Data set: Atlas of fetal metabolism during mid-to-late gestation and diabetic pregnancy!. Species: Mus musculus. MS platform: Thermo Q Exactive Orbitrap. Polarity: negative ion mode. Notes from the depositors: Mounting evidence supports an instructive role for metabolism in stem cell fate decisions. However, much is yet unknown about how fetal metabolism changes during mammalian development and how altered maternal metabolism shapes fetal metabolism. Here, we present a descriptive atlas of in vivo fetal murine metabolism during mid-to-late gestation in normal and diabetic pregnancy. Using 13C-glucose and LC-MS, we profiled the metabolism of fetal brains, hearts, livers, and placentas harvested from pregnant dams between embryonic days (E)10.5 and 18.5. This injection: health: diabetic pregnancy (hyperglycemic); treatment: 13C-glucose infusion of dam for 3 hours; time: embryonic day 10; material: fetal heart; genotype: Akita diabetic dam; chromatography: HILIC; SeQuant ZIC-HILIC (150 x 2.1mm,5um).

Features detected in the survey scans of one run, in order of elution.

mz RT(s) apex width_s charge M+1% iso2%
193.071 379 2.5e4 26 - - -
290.088 379 2.1e4 16 - - -
230.103 379 2.1e4 16 - - -
206.102 379 2.1e4 20 - - -
254.089 379 2.0e4 23 - - -
142.013 379 1.8e4 26 - - -
170.020 379 1.7e4 17 - - -
159.076 379 1.6e4 16 - - -
169.024 379 1.5e4 13 - - -
116.034 382 3.3e5 23 - - -
164.038 382 3.0e5 20 - - -
203.092 382 2.1e5 26 1 10 -
236.077 382 8.6e4 23 - - -
243.027 382 5.8e4 23 - - -
159.040 382 5.4e4 23 - - -
283.029 382 5.0e4 35 - - -
338.003 382 4.9e4 17 - - -
173.956 382 4.5e4 42 - - -
290.068 382 4.4e4 29 - - -
224.998 382 4.1e4 26 - - -
160.024 382 3.5e4 92 - - -
344.101 382 3.5e4 13 - - -
401.123 382 3.3e4 13 - - -
299.073 382 3.0e4 17 - - -
253.092 382 2.6e4 19 - - -
211.039 382 2.5e4 16 - - -
241.094 382 2.4e4 16 - - -
204.087 382 2.2e4 35 - - -
178.108 382 2.2e4 19 - - -
420.026 382 2.0e4 17 - - -
194.045 382 1.9e4 19 - - -
205.013 382 1.3e4 13 - - -
111.019 385 1.3e5 26 - - -
245.114 385 6.6e4 35 - - -
370.098 385 6.5e4 16 - - -
88.003 385 6.2e4 26 - - -
361.007 385 5.4e4 23 - - -
362.102 385 5.2e4 22 - - -
96.983 385 2.7e4 179 - - -
293.081 385 2.4e4 16 - - -
